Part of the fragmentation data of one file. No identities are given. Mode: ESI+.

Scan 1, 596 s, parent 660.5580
m/z,abundance
339.2874,1.00
443.8015,0.46
407.9844,0.41
186.9674,0.38
72.0847,0.32

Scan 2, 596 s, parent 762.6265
m/z,abundance
184.0727,1.00

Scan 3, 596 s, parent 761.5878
m/z,abundance
184.0727,1.00
185.0762,0.14

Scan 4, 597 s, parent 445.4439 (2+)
m/z,abundance
445.4406,1.00
336.2883,0.22
171.4163,0.20
747.0417,0.19
334.9639,0.19
309.1424,0.18
281.6729,0.18
256.7844,0.17
139.5701,0.16
81.4798,0.15
85.0920,0.15
71.2134,0.13

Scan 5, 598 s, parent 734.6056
m/z,abundance
184.0728,1.00
734.6032,0.08

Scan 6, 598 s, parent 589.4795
m/z,abundance
372.6578,1.00
363.2646,0.85
346.8119,0.83
181.2050,0.63
123.8351,0.60

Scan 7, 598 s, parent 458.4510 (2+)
m/z,abundance
262.9053,1.00
458.4492,0.83
341.3522,0.44
91.2958,0.24
287.3444,0.22
149.8999,0.18
218.1711,0.17
75.5381,0.17
104.6201,0.17
101.7929,0.17
69.1662,0.16
101.6530,0.15

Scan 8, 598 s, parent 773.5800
m/z,abundance
184.0726,1.00
632.5551,0.17
185.0768,0.15
342.3083,0.03
155.8680,0.03

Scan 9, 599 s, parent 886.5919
m/z,abundance
184.0726,1.00
788.6174,0.19
345.4144,0.08
197.8188,0.08
254.1476,0.07
285.1689,0.07
198.8488,0.06
80.9489,0.06
73.9890,0.05

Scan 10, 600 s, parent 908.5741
m/z,abundance
627.5320,1.00
810.5948,0.98
261.0404,0.84
234.1317,0.74
110.9339,0.69
79.0522,0.57

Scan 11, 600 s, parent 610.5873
m/z,abundance
339.2881,1.00
575.5023,0.79
311.2566,0.70
264.2679,0.41
548.5387,0.34
218.9419,0.20
120.9657,0.19
83.0858,0.07
142.1554,0.05
155.0663,0.05
135.1159,0.04
63.9447,0.04
68.0787,0.04

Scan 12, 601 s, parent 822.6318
m/z,abundance
184.0729,1.00
722.6642,0.09
505.3774,0.08
190.8235,0.07
397.3102,0.06
405.9663,0.06
183.1458,0.06

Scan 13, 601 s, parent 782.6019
m/z,abundance
723.5202,1.00
635.9930,0.37
581.0853,0.33
732.6752,0.31
146.9817,0.31
295.8923,0.30
570.6409,0.30
248.1821,0.29
490.0798,0.27
522.5715,0.26

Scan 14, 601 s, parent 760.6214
m/z,abundance
184.0728,1.00
760.6179,0.06

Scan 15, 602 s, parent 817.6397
m/z,abundance
184.0727,1.00
185.0762,0.25
186.0769,0.20
508.7353,0.08
443.3097,0.07
176.1606,0.07
317.0352,0.07
188.8020,0.06

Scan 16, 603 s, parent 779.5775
m/z,abundance
184.0726,1.00
185.0764,0.31
388.2905,0.29
186.0773,0.25
387.2891,0.24
393.2923,0.06
392.2870,0.06
596.9088,0.05
603.4219,0.04
262.7356,0.04
187.0814,0.04
200.9274,0.04
79.0417,0.03

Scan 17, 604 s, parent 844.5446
m/z,abundance
659.5944,1.00
605.5479,0.98
95.0852,0.04
406.3310,0.03

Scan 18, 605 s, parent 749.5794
m/z,abundance
184.0727,1.00
608.5583,0.38
185.0762,0.14
606.5523,0.08
607.5547,0.08

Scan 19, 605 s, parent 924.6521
m/z,abundance
647.5918,1.00
299.0107,0.27
286.6826,0.25
89.9224,0.19

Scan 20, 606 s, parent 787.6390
m/z,abundance
184.0727,1.00
185.0766,0.06

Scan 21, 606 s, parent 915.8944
m/z,abundance
341.3500,1.00
629.5876,0.55
712.1534,0.36
101.9689,0.30
118.0517,0.30
107.8802,0.29
95.8564,0.24

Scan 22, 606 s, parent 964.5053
m/z,abundance
768.5458,1.00
725.5008,0.35
164.0083,0.32
788.9846,0.26
638.9819,0.23
201.8639,0.23
353.8233,0.19

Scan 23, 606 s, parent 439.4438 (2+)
m/z,abundance
439.4395,1.00
324.2879,0.23
268.2984,0.20
870.9154,0.16
91.2951,0.16
722.8160,0.16
351.3409,0.15
551.5322,0.15
631.2795,0.15
307.0115,0.14
619.6231,0.14
474.7659,0.14
166.9656,0.13
263.8003,0.13
196.0119,0.13
249.6166,0.12
111.6241,0.12
65.7742,0.11

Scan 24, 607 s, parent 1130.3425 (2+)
m/z,abundance
605.5516,1.00
768.5515,0.90
606.5541,0.74
618.8569,0.32
717.0096,0.32
636.9342,0.29
339.5810,0.28
588.0075,0.28
456.1252,0.26
284.7263,0.22
164.0066,0.20

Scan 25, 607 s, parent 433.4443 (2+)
m/z,abundance
433.4424,1.00
314.3290,0.16
91.2930,0.10
268.2980,0.09
647.0269,0.09
384.5277,0.08
363.7033,0.08
385.5091,0.08
390.3794,0.08
147.8034,0.08
156.6912,0.07
97.3839,0.07
76.1962,0.07
64.0580,0.06

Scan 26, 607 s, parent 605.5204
m/z,abundance
485.3750,1.00
476.1358,0.92
291.6858,0.89
535.8042,0.81
441.2105,0.77
119.9691,0.70
68.0216,0.65
95.0851,0.64
71.0851,0.63

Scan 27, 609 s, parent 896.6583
m/z,abundance
619.5982,1.00
712.1937,0.23
658.8248,0.22
205.7813,0.22
584.1836,0.22
177.8948,0.18
85.1007,0.17
80.0168,0.15

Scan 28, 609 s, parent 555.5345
m/z,abundance
313.2710,1.00
57.0702,0.30
279.3277,0.20
85.1015,0.19

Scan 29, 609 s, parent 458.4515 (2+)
m/z,abundance
458.4501,1.00
341.3505,0.50
262.9057,0.29
362.3023,0.21
738.6880,0.20
268.2995,0.19
771.0513,0.15
769.8132,0.14
768.7593,0.14
767.2923,0.13
530.0961,0.13
387.6469,0.13
406.0407,0.13
770.0302,0.12
234.8868,0.12
406.6107,0.12
397.5038,0.12
191.9307,0.10
101.0002,0.10
83.2671,0.10
195.0684,0.10
99.1323,0.10
268.7831,0.10
143.1265,0.10
91.2910,0.10
164.7057,0.10
163.5952,0.09

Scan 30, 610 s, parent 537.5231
m/z,abundance
397.1489,1.00
54.9111,0.98
85.1007,0.93
537.5239,0.91
248.1431,0.84
279.8683,0.78
83.9803,0.76

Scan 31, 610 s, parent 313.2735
m/z,abundance
313.2719,1.00
91.2939,0.71
267.7809,0.43
171.5949,0.36
152.5025,0.35

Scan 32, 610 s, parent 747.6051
m/z,abundance
606.5518,1.00
184.0727,0.58
185.0763,0.08
605.5490,0.06
747.6065,0.04

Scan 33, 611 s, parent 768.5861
m/z,abundance
768.5804,1.00
709.5134,0.78
164.0075,0.62
146.9815,0.36
627.5308,0.35
725.5031,0.28
86.0962,0.26
605.5454,0.18
120.9658,0.17
742.9120,0.13
594.9247,0.12
363.3474,0.12
185.0769,0.12

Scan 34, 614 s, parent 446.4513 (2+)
m/z,abundance
446.4498,1.00
338.3017,0.16
341.3522,0.15
254.6327,0.15
608.2157,0.15
91.2915,0.15
293.7625,0.15
540.6871,0.15
437.4472,0.14
226.7516,0.14
213.6506,0.13
281.4427,0.13
200.5910,0.13
202.6166,0.12
96.9343,0.12
113.6422,0.12
78.2700,0.11
68.9790,0.11
101.3590,0.11
75.8260,0.10

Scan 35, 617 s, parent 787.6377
m/z,abundance
184.0726,1.00
185.0761,0.08
449.8092,0.03

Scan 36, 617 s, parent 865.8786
m/z,abundance
341.3515,1.00
579.5795,0.61
865.8707,0.44
184.0722,0.27

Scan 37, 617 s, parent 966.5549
m/z,abundance
770.5968,1.00
711.5215,0.32
349.2226,0.21
226.2817,0.20

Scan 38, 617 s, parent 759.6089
m/z,abundance
184.0728,1.00
711.5284,0.16
565.5533,0.08
146.9818,0.06
86.0965,0.06
748.6166,0.05
309.8558,0.04
534.3414,0.04
325.7066,0.04
320.6638,0.03

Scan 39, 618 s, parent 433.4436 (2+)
m/z,abundance
433.4425,1.00
312.2877,0.16
268.2980,0.14
341.3502,0.13
424.9357,0.08
314.3284,0.06
296.8108,0.05
424.4420,0.04
91.2929,0.04
597.3747,0.03
743.5051,0.03
708.8365,0.03
360.3256,0.02
74.0601,0.02
102.3375,0.02
134.8036,0.02

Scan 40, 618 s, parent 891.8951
m/z,abundance
341.3530,1.00
605.5926,0.81
891.8909,0.44
216.1649,0.24
293.8854,0.23
331.9766,0.23
464.5551,0.23
102.0957,0.22
70.9636,0.21

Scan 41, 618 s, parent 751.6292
m/z,abundance
184.0728,1.00
185.0763,0.39
186.0772,0.31
751.6282,0.13
187.0805,0.04

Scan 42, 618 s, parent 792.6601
m/z,abundance
184.0726,1.00
748.6204,0.14
185.0765,0.05
286.0564,0.03

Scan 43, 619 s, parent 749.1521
m/z,abundance
184.0728,1.00
185.0762,0.10

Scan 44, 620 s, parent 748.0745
m/z,abundance
184.0728,1.00

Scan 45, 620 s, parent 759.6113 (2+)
m/z,abundance
184.0728,1.00
619.5646,0.43
770.6025,0.19
771.6089,0.16
711.5255,0.10
749.6177,0.10
748.6205,0.10
712.5314,0.09
185.0770,0.03

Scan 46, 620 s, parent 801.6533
m/z,abundance
184.0727,1.00
185.0756,0.15
801.6518,0.08
186.0776,0.03

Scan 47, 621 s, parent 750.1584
m/z,abundance
184.0727,1.00
185.0763,0.21
186.0770,0.06

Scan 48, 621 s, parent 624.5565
m/z,abundance
339.2878,1.00
589.5122,0.76
325.2722,0.70
462.2387,0.17
255.0877,0.17
334.7536,0.17
68.9110,0.15
82.0259,0.14
55.9278,0.13
56.0565,0.12

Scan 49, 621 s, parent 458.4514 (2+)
m/z,abundance
262.9059,1.00
458.4496,0.63
341.3527,0.23
468.9995,0.20
91.2946,0.19
282.9500,0.18
202.0101,0.18
86.2098,0.15
71.3512,0.15
177.7640,0.15
102.3928,0.15
80.6574,0.12

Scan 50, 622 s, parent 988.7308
m/z,abundance
264.2675,1.00
628.5978,0.91
361.6732,0.55
970.6876,0.52
984.5357,0.48
616.5964,0.47
752.2612,0.47
451.2870,0.42
407.9373,0.41

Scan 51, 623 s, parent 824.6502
m/z,abundance
184.0727,1.00
91.2946,0.11
824.6429,0.09
398.7486,0.07
99.7202,0.06
112.6275,0.06
62.6673,0.05
67.5545,0.05

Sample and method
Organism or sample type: Homo sapiens
Instrument: Thermo Q Exactive Orbitrap
Genotype: THEM6 overexpression
Extract: butanol-methanol 1:1
Material: prostate cancer cells
Strain: CWR22res
Sample: condition: CWR22res_T6_OE; chromatography: Reversed phase; Acquity CSH C18 (100 x 2.1mm, 1.7um)
Study: THEM6-mediated lipid remodelling sustains stress resistance in cancer (Part 3)
Repository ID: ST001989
